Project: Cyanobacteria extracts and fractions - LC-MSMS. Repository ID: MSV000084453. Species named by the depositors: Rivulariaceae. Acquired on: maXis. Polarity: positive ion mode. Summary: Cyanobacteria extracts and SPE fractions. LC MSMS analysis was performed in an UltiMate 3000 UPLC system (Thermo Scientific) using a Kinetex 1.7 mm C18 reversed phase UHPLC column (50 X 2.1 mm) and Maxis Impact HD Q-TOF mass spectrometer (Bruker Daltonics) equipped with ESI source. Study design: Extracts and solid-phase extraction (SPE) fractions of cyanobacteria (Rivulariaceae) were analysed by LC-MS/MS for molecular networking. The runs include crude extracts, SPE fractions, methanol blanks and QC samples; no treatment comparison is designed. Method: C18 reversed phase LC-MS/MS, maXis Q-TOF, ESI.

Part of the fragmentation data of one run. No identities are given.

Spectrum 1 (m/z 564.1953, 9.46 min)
69.033 32
81.035 39
83.052 33
85.068 31
95.053 53
97.068 29
107.054 40
121.072 50
123.089 84
135.090 55
137.106 58
149.107 42
205.141 31
219.192 52
237.203 66
239.219 81
257.234 33
281.280 31
282.266 186
310.299 136
311.246 681
311.301 51
312.252 50
313.261 999
314.263 124
549.485 241
550.493 61
561.405 43

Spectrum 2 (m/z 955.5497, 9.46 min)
541.208 81
542.210 43
555.185 396
556.190 173
557.187 91
558.208 209
559.217 699
560.218 332
561.217 161
562.221 37
572.190 314
573.195 298
574.195 129
575.195 70
627.208 780
628.211 414
629.210 187
630.211 50
645.219 999
646.222 516
647.220 242
648.225 67
677.247 467
678.250 226
679.249 114
680.246 32
751.535 33
955.548 274

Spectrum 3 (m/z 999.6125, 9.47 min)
287.125 67
536.201 169
537.208 203
538.216 471
539.219 167
554.210 86
568.227 262
569.235 686
570.242 583
571.244 164
598.240 68
607.254 66
625.229 999
626.232 387
627.235 82
657.257 757
658.259 310
659.264 78
689.283 238
690.287 90
815.512 83
816.518 170
817.525 77
846.529 122
847.538 549
848.544 589
849.547 272
885.556 89

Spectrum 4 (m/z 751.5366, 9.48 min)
127.011 6
239.220 9
243.066 5
311.247 15
313.262 24
314.264 8
475.324 7
495.289 78
496.294 20
497.305 172
498.310 50
499.311 8
751.537 999

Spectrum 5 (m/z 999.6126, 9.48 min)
490.196 83
522.191 70
536.199 157
537.207 247
538.215 548
539.220 159
554.216 68
568.226 253
569.236 638
570.242 566
571.245 209
598.240 63
625.230 999
626.234 344
627.238 116
657.257 746
658.259 318
659.261 80
689.283 211
690.286 89
815.509 81
816.520 180
817.522 107
846.535 88
847.539 459
848.546 574
849.548 251
850.546 75

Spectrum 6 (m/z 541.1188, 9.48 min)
97.071 9
147.039 8
149.019 32
151.015 14
165.051 8
167.033 42
168.034 15
169.028 16
223.046 12
227.026 7
241.080 8
264.247 9
281.038 28
282.271 11
283.038 39
283.268 14
284.035 23
284.284 9
299.051 49
300.049 40
301.048 94
302.048 24
346.961 26
347.964 8
362.015 12
416.031 8
417.026 32
541.119 999

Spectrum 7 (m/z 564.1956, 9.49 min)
83.050 85
95.052 78
109.070 62
111.050 52
123.090 105
133.073 53
135.088 86
191.120 51
219.195 81
237.060 92
239.220 73
257.233 86
278.272 54
281.279 59
282.264 280
309.320 54
310.297 133
311.244 669
312.248 175
313.263 999
314.266 77
521.506 60
549.486 192
550.484 51
561.398 189
561.447 245
562.391 82
562.453 175

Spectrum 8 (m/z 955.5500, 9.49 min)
513.177 26
541.213 48
542.218 26
555.186 381
556.188 181
557.189 139
558.208 197
559.216 517
560.221 212
561.217 96
572.191 290
573.196 274
574.200 181
575.192 56
627.210 736
628.213 368
629.212 189
630.210 50
645.220 999
646.223 471
647.221 269
648.216 59
677.245 329
678.249 176
679.251 110
751.532 82
752.539 36
955.547 273

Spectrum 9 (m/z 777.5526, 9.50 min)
185.022 9
223.043 8
239.222 7
243.068 6
284.997 8
299.048 13
311.248 7
313.263 11
337.265 5
341.009 5
355.060 29
356.061 10
357.058 7
359.020 15
371.095 8
429.083 6
475.323 7
495.288 30
496.292 10
497.304 125
498.308 32
499.313 9
521.305 53
522.309 12
523.323 19
524.324 6
775.542 6
777.552 999

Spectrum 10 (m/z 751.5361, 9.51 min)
239.219 5
243.071 7
311.245 17
313.262 68
314.270 8
337.266 26
339.279 8
475.321 14
495.290 79
496.292 15
497.304 154
498.309 44
499.313 10
575.506 25
576.502 7
748.526 12
749.520 22
751.536 999

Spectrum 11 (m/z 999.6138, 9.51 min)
490.199 197
536.200 147
537.207 396
538.216 897
539.220 299
568.230 73
569.234 341
570.243 453
571.247 207
597.229 78
598.244 186
613.265 117
625.230 818
626.233 339
627.233 83
657.257 999
658.259 396
659.263 164
689.281 105
777.555 147
778.556 91
815.511 106
816.518 221
817.521 169
835.463 203
847.545 176
848.546 257
849.545 100

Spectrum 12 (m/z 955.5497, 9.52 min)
541.205 53
555.188 412
556.187 168
557.189 100
558.207 93
559.217 450
560.221 239
561.218 129
572.189 356
573.195 275
574.191 163
575.193 51
590.207 52
617.229 34
627.210 817
628.212 475
629.212 254
630.209 34
645.221 999
646.223 540
647.225 278
648.224 63
677.244 379
678.250 266
679.245 99
680.250 40
751.537 45
955.552 367

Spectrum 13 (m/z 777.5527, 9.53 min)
127.011 6
223.045 10
237.060 5
239.220 7
284.997 7
299.049 15
313.260 17
314.270 6
337.263 8
355.061 36
356.065 9
357.056 6
359.021 12
371.094 8
429.080 8
495.290 28
496.290 8
497.305 139
498.307 41
499.315 11
521.306 58
522.310 22
523.319 19
775.542 6
777.552 999

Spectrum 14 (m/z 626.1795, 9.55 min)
75.009 32
147.037 22
151.085 28
167.032 22
217.142 29
237.060 85
239.079 63
281.038 34
284.990 38
299.049 103
300.049 37
324.273 29
331.940 24
351.943 35
355.059 231
356.062 91
357.057 58
359.025 36
393.962 29
394.965 41
478.990 37
540.004 32
541.007 85
622.029 38
623.031 999
623.422 26
624.034 239
624.465 35

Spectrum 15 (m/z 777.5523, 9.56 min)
149.019 22
223.046 52
225.026 21
281.036 17
284.996 30
299.049 74
300.052 18
311.247 16
313.266 30
341.007 23
355.062 161
356.060 62
357.061 27
359.021 64
360.019 24
371.090 40
372.094 21
373.077 18
420.184 25
429.083 51
495.291 57
497.304 123
498.311 23
521.309 61
523.323 25
612.455 68
775.544 28
777.552 999

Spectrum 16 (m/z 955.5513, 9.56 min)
513.172 34
541.207 75
542.207 32
555.187 465
556.190 284
557.190 119
558.206 126
559.215 461
560.222 162
561.216 93
572.189 277
573.195 328
574.193 185
575.194 72
627.210 885
628.211 481
629.213 234
630.216 71
645.220 999
646.224 620
647.221 299
648.222 81
677.247 395
678.250 200
679.248 121
680.252 48
953.660 130
955.548 295

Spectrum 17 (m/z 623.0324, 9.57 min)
125.962 39
289.929 40
291.926 47
331.941 102
351.953 41
353.947 59
355.057 64
393.961 161
395.957 44
413.966 121
415.965 79
455.984 122
457.975 50
475.989 135
477.983 270
540.004 802
541.004 60
558.015 280
621.418 142
623.030 999

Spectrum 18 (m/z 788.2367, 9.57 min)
223.045 189
237.063 363
281.037 153
284.996 140
286.002 82
299.049 331
300.052 113
319.121 84
341.008 95
355.059 999
356.061 380
357.060 146
359.018 254
360.020 114
371.092 398
372.093 114
429.082 359
430.082 76
445.159 92
477.183 647
478.186 98
561.454 101
755.485 915
756.490 407
757.492 100
785.188 150
785.569 79
788.245 82

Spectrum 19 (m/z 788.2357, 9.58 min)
167.033 82
223.045 180
225.026 111
237.062 593
238.064 129
281.037 90
284.996 190
297.071 76
299.049 432
300.048 82
341.006 117
355.060 999
356.061 326
357.059 144
359.018 337
360.020 95
371.092 356
372.091 113
373.084 82
415.031 83
429.082 281
430.084 106
445.113 63
477.183 212
478.188 76
755.487 364
756.488 144
757.495 72

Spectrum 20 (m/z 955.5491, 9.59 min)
513.174 36
543.200 37
555.188 429
556.188 172
557.185 90
558.211 106
559.216 398
560.216 145
561.217 105
572.189 335
573.197 326
574.195 153
575.193 56
590.197 35
627.209 770
628.211 414
629.209 187
630.215 50
645.221 999
646.225 497
647.218 287
648.221 113
649.227 95
677.245 368
678.251 213
679.249 106
927.520 45
955.547 220

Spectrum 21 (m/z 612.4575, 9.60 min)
75.008 51
83.052 22
97.068 31
151.088 32
163.123 22
165.102 34
213.110 24
223.157 22
251.216 21
262.149 24
281.293 22
282.263 68
287.183 31
296.195 24
297.215 22
299.292 24
326.258 131
327.260 56
327.330 24
355.068 38
370.225 510
371.228 137
372.233 22
609.418 55
609.467 61
610.445 35
612.456 999

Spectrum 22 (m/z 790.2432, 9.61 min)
149.019 76
167.032 80
223.045 167
225.025 92
237.062 724
238.063 169
239.065 71
266.985 70
281.037 155
284.996 209
297.068 73
299.049 473
300.049 115
341.007 150
355.060 999
356.061 343
357.058 188
359.019 406
360.020 145
361.017 82
371.092 322
372.093 122
373.084 84
415.031 81
429.082 282
430.083 114
431.080 74
445.113 103

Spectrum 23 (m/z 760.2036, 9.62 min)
207.013 53
223.045 556
224.045 140
225.025 211
226.025 50
266.984 81
273.145 50
281.038 250
282.039 70
284.996 264
285.998 63
297.070 158
299.049 697
300.050 208
301.048 65
341.007 64
355.060 999
356.062 360
357.060 213
358.060 51
359.019 167
360.021 83
361.016 51
371.094 256
372.091 118
373.088 76
429.083 184
430.083 71

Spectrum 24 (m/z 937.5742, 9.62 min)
492.209 58
521.214 22
523.229 25
538.217 23
539.223 28
541.243 34
551.228 44
581.240 24
583.254 29
595.219 88
596.222 35
599.249 41
609.233 122
610.237 57
615.280 48
616.281 25
625.228 290
626.233 123
627.244 999
628.247 388
629.250 84
641.259 48
659.271 373
660.274 151
661.275 42
798.206 46
799.202 28
937.576 58

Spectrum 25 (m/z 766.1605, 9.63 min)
223.046 51
224.043 37
225.043 73
266.983 25
273.149 25
281.035 42
283.035 50
286.998 32
299.050 50
300.055 60
301.049 71
302.045 34
355.058 61
356.062 77
357.057 123
358.059 83
359.056 39
361.014 25
372.093 37
374.093 28
430.085 20
431.079 31
432.072 21
511.288 39
699.490 20
764.540 21
764.604 27
766.160 999

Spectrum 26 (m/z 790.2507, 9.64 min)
149.020 83
167.032 79
223.046 181
225.026 104
237.062 786
238.064 172
239.063 83
266.984 76
281.038 176
284.996 210
297.070 73
299.049 467
300.050 127
301.047 75
341.008 167
355.061 999
356.062 340
357.059 210
359.019 436
360.020 138
361.017 86
371.093 319
372.093 120
373.085 70
415.030 87
429.083 290
430.083 123
445.115 97

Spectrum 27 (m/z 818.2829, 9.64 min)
163.038 152
167.031 99
225.023 147
237.063 999
238.063 265
239.075 285
299.045 435
300.050 143
301.045 97
311.086 252
312.087 111
313.082 102
355.061 250
356.062 148
357.056 98
359.019 174
373.064 404
374.066 116
467.098 309
468.099 123
541.118 529
542.122 177
543.116 177
587.465 110
588.469 142
753.552 501
754.554 160
815.538 98

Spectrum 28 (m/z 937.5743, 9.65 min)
492.210 60
523.231 25
541.241 41
551.227 43
583.256 33
595.218 85
596.223 37
599.252 39
609.234 135
610.236 53
615.282 60
616.281 27
625.229 114
626.233 48
627.245 999
628.248 401
629.251 109
641.259 56
642.266 25
659.272 415
660.274 176
661.278 34
795.204 37
796.207 24
797.206 24
798.206 63
799.203 46
937.572 65

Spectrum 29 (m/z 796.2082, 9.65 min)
223.045 97
237.062 394
238.063 221
239.061 230
281.036 90
284.997 102
285.997 77
286.993 79
299.049 263
300.051 159
301.047 217
355.060 318
356.061 298
357.059 457
358.058 217
359.019 156
359.056 98
360.021 126
361.017 204
362.016 85
371.094 82
372.093 106
373.090 139
374.090 76
430.083 77
431.082 134
432.082 89
796.207 999

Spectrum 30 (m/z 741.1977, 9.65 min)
147.040 131
149.020 285
167.032 267
221.067 116
225.025 178
239.078 296
240.080 60
281.037 409
282.038 102
284.996 96
299.049 999
300.050 260
301.048 129
326.955 58
341.009 194
342.009 74
344.968 170
355.061 208
356.061 65
359.019 504
360.021 171
361.018 98
415.030 285
416.032 114
417.025 76
429.083 119
503.103 62
739.537 61
